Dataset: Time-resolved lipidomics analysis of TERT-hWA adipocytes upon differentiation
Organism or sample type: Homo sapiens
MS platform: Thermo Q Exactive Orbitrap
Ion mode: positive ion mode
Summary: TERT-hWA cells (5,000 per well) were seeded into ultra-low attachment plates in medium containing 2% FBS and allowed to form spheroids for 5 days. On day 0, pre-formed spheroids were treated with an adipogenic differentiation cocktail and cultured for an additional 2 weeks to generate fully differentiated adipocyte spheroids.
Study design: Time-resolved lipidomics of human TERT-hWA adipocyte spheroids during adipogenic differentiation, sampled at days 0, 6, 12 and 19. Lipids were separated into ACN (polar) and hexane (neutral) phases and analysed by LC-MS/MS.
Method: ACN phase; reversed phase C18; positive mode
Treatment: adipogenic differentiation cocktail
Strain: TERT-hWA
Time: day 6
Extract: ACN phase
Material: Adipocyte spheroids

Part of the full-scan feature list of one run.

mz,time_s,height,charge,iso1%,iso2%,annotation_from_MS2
288.9555,1716,4.7e5,-,-,-,
545.3399,1716,3.9e5,-,-,-,
251.0004,1716,2.2e5,-,-,-,
271.1155,1716,2.1e5,-,-,-,
562.3663,1716,1.8e5,-,-,-,
273.1849,1719,3.3e5,-,-,-,
475.4153,1724,1.7e5,-,-,-,
285.1311,1730,1.7e5,-,-,-,
267.1722,1735,4.1e5,-,-,-,C12H28O4P+
297.2424,1735,3.3e5,-,-,-,
354.2854,1737,4.0e5,-,-,-,
764.5749,1737,2.3e5,-,-,-,
556.4427,1737,2.3e5,-,-,-,
291.2532,1737,2.3e5,-,-,-,
398.8879,1743,1.7e5,-,-,-,
330.2195,1745,2.7e5,-,-,-,
403.2330,1748,1.8e5,-,-,-,
439.3828,1756,1.8e5,-,-,-,
318.1913,1772,2.2e5,-,-,-,
299.1469,1775,1.7e5,-,-,-,
483.4093,1777,1.6e5,-,-,-,
269.1362,1783,2.3e5,-,-,-,
342.8690,1785,2.0e5,-,-,-,
554.4631,1796,3.1e5,-,-,-,
512.4165,1817,2.9e5,-,-,-,C26H58NO8+
325.1626,1822,1.5e5,-,-,-,
438.3795,1833,6.0e5,-,-,-,C23H52NO6+
315.2533,1841,1.6e5,-,-,-,
369.8881,1841,1.6e5,-,-,-,
384.2080,1844,1.5e5,-,-,-,
412.8536,1846,1.7e5,-,-,-,
265.2165,1854,2.0e5,-,-,-,
330.0088,1857,3.0e5,-,-,-,
336.1289,1867,2.6e5,-,-,-,
415.2729,1873,1.8e5,-,-,-,
546.8319,1886,1.9e5,-,-,-,
313.1928,1894,5.6e5,-,-,-,
441.2981,1897,3.4e5,-,-,-,C26H42NaO4+
327.1417,1899,1.8e5,-,-,-,
570.4585,1902,3.3e5,-,-,-,C29H64NO9+
313.1622,1902,1.7e5,-,-,-,
272.1495,1902,1.7e5,-,-,-,
437.8756,1905,1.8e5,-,-,-,
348.9904,1910,2.4e5,-,-,-,
614.4845,1910,2.2e5,-,-,-,
466.8754,1910,1.7e5,-,-,-,
261.1101,1915,1.5e5,-,-,-,
283.1523,1918,1.5e5,-,-,-,
584.4739,1921,1.6e5,-,-,-,
344.8660,1921,1.5e5,-,-,-,
275.2584,1923,2.8e5,-,-,-,
425.2152,1923,2.2e5,-,-,-,
478.8444,1923,2.2e5,-,-,-,
301.1413,1926,2.4e6,-,-,-,
335.1255,1926,1.3e6,-,-,-,
410.8566,1926,2.6e5,-,-,-,
350.9873,1926,2.2e5,-,-,-,
383.2044,1931,7.2e5,-,-,-,
341.1574,1931,1.6e5,-,-,-,
284.9104,1934,3.3e5,-,-,-,
329.1574,1934,1.7e5,-,-,-,
349.0603,1934,1.6e5,-,-,-,
267.1206,1939,1.9e5,-,-,-,
267.1957,1942,3.2e5,1,18,-,
553.4599,1944,7.7e5,-,-,-,
311.1468,1944,2.1e5,-,-,-,
302.1447,1950,4.2e5,-,-,-,
393.2986,1950,3.3e5,-,-,-,
311.9293,1950,2.3e5,-,-,-,
352.8978,1952,8.6e5,-,-,-,
340.9290,1952,5.3e5,-,-,-,
272.9416,1952,3.9e5,-,-,-,
379.9169,1952,3.3e5,-,-,-,
309.2039,1952,2.6e5,-,-,-,
354.8947,1952,2.5e5,-,-,-,
281.1735,1952,1.7e5,-,-,-,
420.8854,1955,1.1e6,1,6,27,
488.8730,1955,8.6e5,-,-,-,
556.8606,1955,6.9e5,-,-,-,
624.8480,1955,6.0e5,-,-,-,
299.1104,1955,5.2e5,-,-,-,
692.8355,1955,5.0e5,-,-,-,
760.8228,1955,4.4e5,-,-,-,
408.9167,1955,4.2e5,1,22,-,
476.9043,1955,3.7e5,1,20,-,
447.9045,1955,3.4e5,-,-,-,
326.3784,1955,3.0e5,1,23,-,
828.8101,1955,3.0e5,-,-,-,
544.8919,1955,2.8e5,1,19,-,
515.8923,1955,2.7e5,-,-,-,
612.8794,1955,2.5e5,-,-,-,
896.7972,1955,2.4e5,-,-,-,
490.8699,1955,2.4e5,-,-,-,
583.8797,1955,2.1e5,-,-,-,
558.8575,1955,2.1e5,-,-,-,
663.8560,1955,1.9e5,-,-,-,
269.2094,1955,1.9e5,-,-,-,
964.7842,1955,1.9e5,-,-,-,
651.8674,1955,1.8e5,-,-,-,
694.8325,1955,1.8e5,-,-,-,
626.8451,1955,1.7e5,-,-,-,
629.8629,1955,1.6e5,-,-,-,
719.8542,1955,1.5e5,-,-,-,
362.9264,1958,1.8e7,1,6,2,
430.9141,1958,1.8e7,1,7,3,
498.9016,1958,1.3e7,1,8,3,
566.8891,1958,9.5e6,1,9,3,
294.9391,1958,9.0e6,1,4,-,
634.8765,1958,7.4e6,1,11,3,
702.8639,1958,6.4e6,1,12,4,
770.8513,1958,5.2e6,1,13,4,
838.8387,1958,3.9e6,1,13,4,
906.8261,1958,2.9e6,1,17,4,
974.8139,1958,2.2e6,1,15,-,
1042.8014,1958,1.6e6,1,14,-,
736.8576,1958,1.6e6,1,11,-,
804.8450,1958,1.4e6,1,17,-,
668.8703,1958,1.3e6,-,-,-,
872.8325,1958,1.2e6,1,11,-,
1110.7888,1958,1.0e6,1,24,-,
940.8200,1958,8.0e5,-,-,-,
1178.7768,1958,6.9e5,-,-,-,
273.1675,1958,6.8e5,1,10,-,
600.8829,1958,5.8e5,-,-,-,
1008.8075,1958,5.7e5,-,-,-,
771.3529,1958,4.3e5,2,151,-,
839.3403,1958,4.2e5,2,121,-,
703.3654,1958,4.0e5,-,-,-,
255.0589,1958,4.0e5,-,-,-,
1076.7952,1958,3.7e5,-,-,-,
737.3594,1958,3.7e5,2,50,-,
1144.7827,1958,3.5e5,-,-,-,
873.3339,1958,3.5e5,-,-,-,
941.3219,1958,3.2e5,-,-,-,
805.3468,1958,2.8e5,2,81,-,
799.8308,1958,2.8e5,-,-,-,
765.8373,1958,2.7e5,-,-,-,
731.8434,1958,2.6e5,-,-,-,
697.8498,1958,2.5e5,-,-,-,
669.3716,1958,2.5e5,-,-,-,
975.3156,1958,2.4e5,2,142,-,
744.8446,1958,2.3e5,-,-,-,
635.3781,1958,2.3e5,-,-,-,
907.3282,1958,2.1e5,-,-,-,
313.2355,1958,1.7e5,-,-,-,
676.8570,1958,1.5e5,-,-,-,
446.8881,1960,8.6e5,-,-,-,
378.9005,1960,8.6e5,-,-,-,
300.8956,1960,7.5e5,-,-,-,
368.8829,1960,7.4e5,-,-,-,
436.8707,1960,6.2e5,-,-,-,
514.8758,1960,5.7e5,-,-,-,
504.8584,1960,5.6e5,-,-,-,
310.9130,1960,5.0e5,-,-,-,
324.2171,1960,4.7e5,1,17,-,
582.8632,1960,4.4e5,-,-,-,
572.8460,1960,4.4e5,-,-,-,
640.8336,1960,3.6e5,-,-,-,
650.8504,1960,3.3e5,-,-,-,
718.8381,1960,3.0e5,-,-,-,
351.0995,1960,2.9e5,1,24,-,
708.8208,1960,2.6e5,-,-,-,
786.8258,1960,2.4e5,-,-,-,
776.8073,1960,2.3e5,-,-,-,
909.8025,1960,2.2e5,-,-,-,
854.8130,1960,2.2e5,-,-,-,
778.8388,1960,2.2e5,-,-,-,
880.8198,1960,2.1e5,-,-,-,
773.8286,1960,2.0e5,-,-,-,
846.8264,1960,1.9e5,2,70,-,
844.7940,1960,1.9e5,-,-,-,
948.8074,1960,1.9e5,-,-,-,
739.8351,1960,1.8e5,1,43,-,
875.8099,1960,1.7e5,-,-,-,
922.8008,1960,1.7e5,-,-,-,
710.8508,1960,1.7e5,-,-,-,
912.7816,1960,1.6e5,-,-,-,
914.8141,1960,1.6e5,-,-,-,
807.8226,1960,1.6e5,1,50,-,
271.0331,1966,1.9e5,-,-,-,
